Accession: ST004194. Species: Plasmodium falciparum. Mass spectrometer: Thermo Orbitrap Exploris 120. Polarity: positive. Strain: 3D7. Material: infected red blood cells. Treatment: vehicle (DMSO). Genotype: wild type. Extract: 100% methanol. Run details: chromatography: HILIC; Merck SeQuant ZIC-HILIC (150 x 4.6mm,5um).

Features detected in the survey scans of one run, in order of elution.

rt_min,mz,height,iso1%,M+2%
10.39,683.090,2.7e5,-,-
10.39,332.147,2.6e5,-,-
10.39,214.102,2.5e5,-,-
10.39,314.159,2.5e5,-,-
10.40,428.037,1.9e6,14,-
10.40,345.078,1.3e6,14,-
10.40,995.671,1.3e6,69,-
10.40,291.499,5.6e5,-,-
10.40,775.605,5.2e5,-,-
10.40,811.604,2.9e5,-,-
10.40,344.291,2.3e5,-,-
10.42,815.701,2.3e6,53,-
10.42,198.124,1.8e6,9,-
10.42,213.095,1.2e6,-,-
10.42,342.166,8.5e5,-,-
10.42,149.128,6.2e5,-,-
10.42,664.146,4.7e5,-,-
10.42,876.207,4.3e5,-,-
10.42,400.219,3.0e5,-,-
10.42,189.123,2.9e5,-,-
10.42,812.615,2.8e5,-,-
10.42,848.637,2.7e5,-,-
10.42,231.134,2.5e5,-,-
10.42,706.538,2.4e5,-,-
10.42,760.221,2.4e5,-,-
10.43,1006.661,8.7e5,79,-
10.43,231.098,8.3e5,-,-
10.43,213.092,4.2e5,-,-
10.43,235.689,3.4e5,-,-
10.43,664.058,2.9e5,-,-
10.45,212.088,1.3e6,-,-
10.45,732.554,8.9e5,-,-
10.45,212.104,7.0e5,-,-
10.45,285.743,3.8e5,-,-
10.45,809.589,3.5e5,-,-
10.45,212.081,3.5e5,-,-
10.45,227.168,3.2e5,-,-
10.46,760.423,4.8e5,-,-
10.46,439.211,2.4e5,-,-
10.46,328.150,2.3e5,-,-
10.48,875.204,1.1e6,-,-
10.48,686.099,9.8e5,34,-
10.48,266.142,9.1e5,21,-
10.48,248.035,3.6e5,-,-
10.48,724.083,3.4e5,-,-
10.48,701.339,3.1e5,-,-
10.48,664.069,2.9e5,-,-
10.48,684.482,2.8e5,-,-
10.48,675.604,2.6e5,-,-
10.48,261.119,2.5e5,-,-
10.48,698.545,2.4e5,-,-
10.49,381.146,8.9e5,15,-
10.49,250.047,8.9e5,-,-
10.49,1007.663,4.1e5,-,-
10.49,772.585,4.1e5,-,-
10.49,817.708,3.6e5,-,-
10.49,756.554,3.2e5,55,-
10.49,323.666,2.9e5,-,-
10.51,247.140,2.0e6,-,-
10.51,444.201,1.2e6,18,-
10.51,679.550,5.0e5,-,-
10.51,389.255,5.0e5,-,-
10.51,542.289,4.5e5,56,-
10.51,900.173,3.6e5,-,-
10.51,212.106,3.4e5,-,-
10.51,260.172,3.2e5,-,-
10.51,234.097,2.9e5,-,-
10.51,242.223,2.8e5,-,-
10.51,262.051,2.6e5,-,-
10.51,435.332,2.5e5,-,-
10.51,453.377,2.5e5,-,-
10.51,736.576,2.5e5,-,-
10.51,365.207,2.4e5,-,-
10.52,423.183,1.4e6,21,-
10.52,375.199,3.4e5,-,-
10.52,185.077,3.1e5,-,-
10.54,323.164,4.6e5,-,-
10.54,227.168,3.0e5,-,-
10.54,242.115,2.4e5,-,-
10.55,710.310,1.1e6,40,-
10.55,433.224,3.7e5,-,-
10.55,248.143,2.7e5,-,-
10.57,344.066,2.1e6,-,-
10.57,257.153,6.4e5,-,-
10.57,340.273,6.0e5,-,-
10.57,162.076,2.9e5,-,-
10.58,230.079,1.0e6,-,-
10.58,586.311,3.8e5,-,-
10.58,412.797,3.4e5,-,-
10.58,476.374,2.6e5,-,-
10.58,425.207,2.4e5,-,-
10.60,214.119,1.0e6,-,-
10.61,112.050,6.5e5,-,-
10.61,684.783,4.2e5,-,-
10.61,633.180,3.8e5,-,-
10.61,629.326,3.5e5,-,-
10.61,234.117,3.0e5,-,-
10.61,345.069,2.5e5,-,-
10.61,419.295,2.4e5,-,-
10.63,340.246,6.1e5,43,-
10.63,413.790,5.9e5,-,-
10.63,362.076,3.6e5,-,-
10.63,315.159,3.5e5,-,-
10.63,114.091,3.1e5,-,-
10.63,519.313,2.9e5,-,-
10.63,220.093,2.4e5,-,-
10.63,168.077,2.4e5,-,-
10.64,247.092,1.8e6,11,-
10.64,191.103,7.8e5,-,-
10.64,326.182,7.2e5,-,-
10.64,495.102,6.7e5,-,-
10.64,260.114,6.5e5,-,-
10.64,219.134,5.3e5,-,-
10.64,439.194,4.4e5,-,-
10.64,188.128,2.7e5,-,-
10.64,269.074,2.6e5,-,-
10.66,469.198,7.9e5,-,-
10.66,250.051,6.9e5,-,-
10.66,292.150,5.2e5,-,-
10.66,252.144,2.9e5,-,-
10.66,333.169,2.5e5,-,-
10.67,425.045,1.5e6,-,-
10.67,347.193,1.2e6,15,-
10.67,300.197,4.5e5,-,-
10.67,445.165,4.2e5,-,-
10.67,296.066,2.7e5,-,-
10.69,873.280,3.0e5,-,-
10.71,338.182,2.1e6,21,-
10.71,280.092,1.5e6,-,-
10.71,725.573,9.5e5,28,-
10.71,336.087,6.4e5,-,-
10.71,227.168,3.4e5,-,-
10.72,104.071,2.5e6,-,-
10.72,277.103,2.0e6,15,-
10.72,703.500,3.7e5,-,-
10.72,405.209,2.8e5,-,-
10.72,510.173,2.7e5,-,-
10.72,331.254,2.6e5,-,-
10.72,433.310,2.6e5,-,-
10.72,542.428,2.6e5,-,-
10.72,311.124,2.5e5,-,-
10.74,299.085,4.4e5,-,-
10.74,227.169,2.9e5,-,-
10.74,340.750,2.5e5,-,-
10.75,456.209,8.9e5,-,-
10.75,684.582,7.2e5,-,-
10.75,104.107,5.6e5,-,-
10.75,351.251,5.5e5,-,-
10.75,342.141,5.0e5,-,-
10.75,395.215,4.9e5,27,-
10.75,412.139,4.8e5,-,-
10.75,322.161,4.5e5,-,-
10.75,229.182,3.3e5,-,-
10.75,210.089,3.2e5,-,-
10.75,383.204,2.5e5,-,-
10.75,641.282,2.4e5,-,-
10.75,316.260,2.3e5,-,-
10.77,166.089,2.1e6,-,-
10.77,497.199,1.8e6,21,-
10.77,309.129,8.7e5,-,-
10.77,228.099,6.4e5,-,-
10.77,541.161,4.6e5,-,-
10.77,430.193,4.3e5,-,-
10.77,157.170,3.5e5,-,-
10.77,285.743,3.4e5,-,-
10.77,679.463,2.7e5,-,-
10.77,207.124,2.6e5,-,-
10.78,205.068,2.0e6,-,-
10.78,89.071,1.3e6,-,-
10.78,417.246,8.2e5,-,-
10.78,346.047,5.8e5,-,-
10.78,487.262,4.3e5,-,-
10.78,89.107,2.4e5,-,-
10.80,403.194,8.4e5,-,-
10.80,304.114,3.9e5,-,-
10.80,638.160,2.9e5,-,-
10.80,826.263,2.5e5,-,-
10.83,290.117,2.5e5,-,-
10.83,386.069,2.4e5,-,-
10.84,144.982,2.0e6,-,-
10.84,146.980,8.4e5,-,-
10.84,922.259,8.3e5,-,-
10.84,306.076,7.7e5,-,-
10.84,600.405,7.4e5,-,-
10.84,122.081,5.1e5,-,-
10.84,413.745,3.6e5,-,-
10.84,146.081,3.0e5,-,-
10.84,684.481,2.8e5,-,-
10.84,453.316,2.5e5,-,-
10.86,132.065,2.5e6,-,-
10.86,308.100,1.4e6,-,-
10.86,498.256,1.4e6,28,-
10.86,432.307,1.0e6,-,-
10.86,923.261,7.9e5,53,-
10.86,377.203,5.3e5,-,-
10.86,308.115,4.0e5,-,-
10.86,353.193,3.9e5,-,-
10.86,308.070,3.0e5,-,-
10.86,333.177,2.8e5,-,-
10.86,76.021,2.4e5,-,-
10.86,596.180,2.4e5,-,-
10.86,257.149,2.3e5,-,-
10.87,309.089,2.1e6,-,-
10.87,198.089,1.3e6,-,-
10.87,340.247,6.3e5,-,-
10.87,314.158,4.3e5,-,-
10.87,331.077,4.1e5,-,-
10.87,276.119,3.6e5,-,-
10.87,162.022,2.9e5,-,-
10.89,244.202,2.0e6,15,-
10.89,179.048,1.8e6,-,-
10.89,72.044,5.7e5,-,-
10.89,245.059,4.5e5,-,-
10.89,760.425,4.5e5,-,-
10.89,613.160,4.3e5,-,-
10.89,383.150,4.1e5,-,-
10.89,215.175,3.7e5,-,-
10.89,641.318,3.5e5,-,-
10.89,359.192,3.4e5,-,-
10.89,290.081,2.8e5,-,-
10.89,177.033,2.6e5,-,-
10.90,637.158,1.3e6,-,-
10.90,285.241,8.5e5,-,-
10.90,233.077,8.5e5,-,-
10.90,760.538,5.3e5,-,-
10.90,760.312,4.9e5,-,-
10.90,343.296,4.7e5,-,-
10.90,227.103,4.3e5,-,-
10.90,161.092,3.6e5,-,-
10.90,340.248,3.6e5,-,-
10.90,788.672,2.9e5,-,-
10.90,84.044,2.9e5,-,-
10.90,236.132,2.8e5,-,-
10.90,289.049,2.4e5,-,-
10.92,308.103,1.8e6,-,-
10.92,296.172,1.4e6,19,-
10.93,233.059,1.1e6,-,-
10.93,595.177,1.1e6,-,-
10.93,308.076,8.5e5,-,-
10.93,213.090,5.7e5,-,-
10.93,148.589,4.8e5,-,-
10.93,246.145,4.1e5,-,-
10.93,311.099,3.9e5,-,-
10.93,684.382,3.8e5,-,-
10.93,190.071,3.0e5,-,-
10.95,134.045,7.1e5,-,-
10.95,291.064,5.1e5,-,-
10.95,177.100,5.0e5,-,-
10.95,308.110,4.1e5,-,-
10.95,174.185,2.5e5,-,-
10.95,369.239,2.5e5,-,-
10.96,86.060,1.6e6,-,-
10.96,300.265,2.7e5,-,-
10.96,114.055,2.5e5,-,-
10.96,747.235,2.5e5,-,-
10.96,526.874,2.5e5,-,-
10.98,263.087,2.5e6,-,-
10.98,679.550,5.0e5,-,-
10.98,308.145,3.9e5,-,-
10.98,446.323,3.5e5,-,-
10.98,573.252,2.9e5,-,-
10.99,724.570,2.4e6,-,-
10.99,343.153,1.3e6,15,-
10.99,499.405,1.2e6,14,-
10.99,798.241,7.5e5,-,-
10.99,252.108,6.4e5,-,-
10.99,203.139,4.2e5,-,-
10.99,245.077,3.2e5,-,-
10.99,470.144,2.9e5,-,-
10.99,626.234,2.5e5,-,-
10.99,345.141,2.3e5,-,-
11.01,396.156,4.6e5,-,-
11.01,613.296,3.8e5,-,-
11.01,587.280,3.7e5,-,-
11.02,799.243,1.8e6,51,-
11.02,513.139,1.5e6,-,-
11.02,217.129,6.6e5,-,-
11.02,452.322,4.9e5,-,-
11.02,526.432,3.1e5,-,-
11.02,328.169,2.6e5,-,-
11.02,397.166,2.4e5,-,-
11.04,286.151,3.8e5,-,-
11.04,331.254,2.6e5,-,-
11.05,384.115,9.6e5,-,-
11.05,292.058,4.0e5,-,-
11.05,527.238,3.3e5,-,-
11.07,306.130,1.1e6,-,-
11.07,74.060,1.0e6,-,-
11.07,184.090,9.9e5,-,-
11.07,349.767,5.8e5,-,-
11.07,412.797,3.6e5,-,-
11.07,699.256,2.7e5,-,-
11.08,184.082,2.5e6,-,-
11.08,184.063,1.9e6,-,-
11.08,499.217,1.3e6,-,-
11.08,304.162,1.0e6,-,-
11.08,98.984,4.7e5,-,-
11.08,618.204,4.1e5,-,-
11.08,696.206,3.7e5,-,-
11.08,229.182,3.1e5,-,-
11.08,80.037,2.9e5,-,-
11.08,124.087,2.3e5,-,-
11.10,358.245,1.0e6,-,-
11.10,184.056,1.0e6,-,-
11.10,199.181,4.1e5,-,-
11.11,184.043,6.2e5,-,-
11.11,98.984,4.2e5,-,-
11.11,526.231,3.7e5,-,-
11.11,905.679,3.1e5,-,-
11.11,453.316,3.1e5,-,-
11.13,396.165,1.3e6,-,-
11.13,578.227,1.0e6,-,-
11.13,368.137,9.2e5,-,-
11.13,432.174,6.6e5,-,-
11.13,943.652,4.4e5,-,-
11.13,187.081,4.2e5,-,-
11.13,687.201,2.8e5,-,-
11.13,362.187,2.7e5,-,-
11.14,184.091,1.2e6,-,-
11.14,378.124,9.4e5,-,-
11.14,498.209,5.4e5,-,-
11.14,393.311,3.8e5,-,-
11.14,526.372,3.4e5,-,-
11.14,316.140,3.0e5,-,-
11.14,184.013,2.7e5,-,-
11.16,132.074,2.3e6,-,-
11.16,184.060,1.6e6,-,-
11.16,203.085,1.5e6,-,-
11.16,184.088,1.3e6,-,-
11.16,810.581,1.2e6,50,-
11.16,367.124,1.0e6,-,-
11.16,132.081,7.6e5,-,-
11.16,263.146,7.3e5,-,-
11.16,132.083,6.3e5,-,-
11.16,132.087,4.9e5,-,-
11.16,428.109,4.7e5,-,-
11.16,132.085,4.4e5,-,-
11.18,584.413,1.5e6,33,-
11.18,367.127,8.1e5,-,-
11.18,286.591,6.5e5,-,-
11.18,250.111,6.4e5,-,-
11.18,572.187,4.2e5,-,-
11.19,389.121,1.2e6,-,-
11.19,518.319,1.1e6,-,-
11.19,504.303,7.7e5,-,-
11.19,114.066,7.3e5,-,-
11.19,339.108,5.8e5,-,-
11.19,339.143,5.0e5,-,-
11.19,556.299,4.3e5,-,-
11.19,120.102,4.3e5,-,-
11.19,472.376,2.4e5,-,-
11.21,129.066,1.6e6,-,-
11.21,125.000,1.4e6,-,-
11.21,367.155,8.7e5,-,-
11.21,276.728,3.5e5,-,-
11.22,361.183,1.7e6,-,-
11.22,427.232,1.4e6,21,-
11.22,397.157,8.0e5,-,-
11.22,453.361,7.2e5,-,-
11.22,513.223,5.6e5,-,-
11.22,323.145,4.9e5,-,-
11.22,459.222,4.3e5,-,-
11.22,297.242,2.8e5,-,-
11.22,487.244,2.6e5,-,-
11.22,312.132,2.5e5,-,-
11.24,276.155,2.0e6,-,-
11.24,485.201,1.4e6,-,-
11.24,184.085,1.3e6,-,-
11.24,419.163,1.0e6,-,-
11.24,397.150,1.0e6,-,-
11.24,318.202,3.9e5,-,-
11.24,480.262,3.7e5,-,-
11.24,794.169,3.2e5,-,-
11.24,417.143,3.2e5,-,-
11.25,206.055,2.2e6,-,-
11.25,611.103,8.3e5,-,-
11.25,353.108,4.9e5,-,-
11.25,672.181,4.0e5,-,-
11.25,473.139,3.1e5,-,-
11.25,259.202,2.7e5,-,-
11.25,788.671,2.5e5,-,-
11.25,808.584,2.4e5,-,-
11.27,184.083,1.4e6,-,-
11.27,184.092,9.8e5,-,-
11.27,263.054,9.7e5,-,-
11.27,264.047,6.5e5,-,-
11.27,184.106,6.5e5,-,-
11.27,518.130,5.8e5,-,-
11.27,386.113,3.6e5,-,-
11.27,397.166,3.2e5,-,-
11.27,331.254,3.1e5,-,-
11.27,184.125,2.7e5,-,-
11.28,148.065,7.9e5,-,-
11.28,367.164,6.0e5,-,-
11.28,274.103,5.0e5,-,-
11.28,419.177,4.6e5,-,-
11.28,184.031,3.7e5,-,-
11.28,450.100,2.6e5,-,-
11.28,375.239,2.5e5,-,-
11.28,184.130,2.5e5,-,-
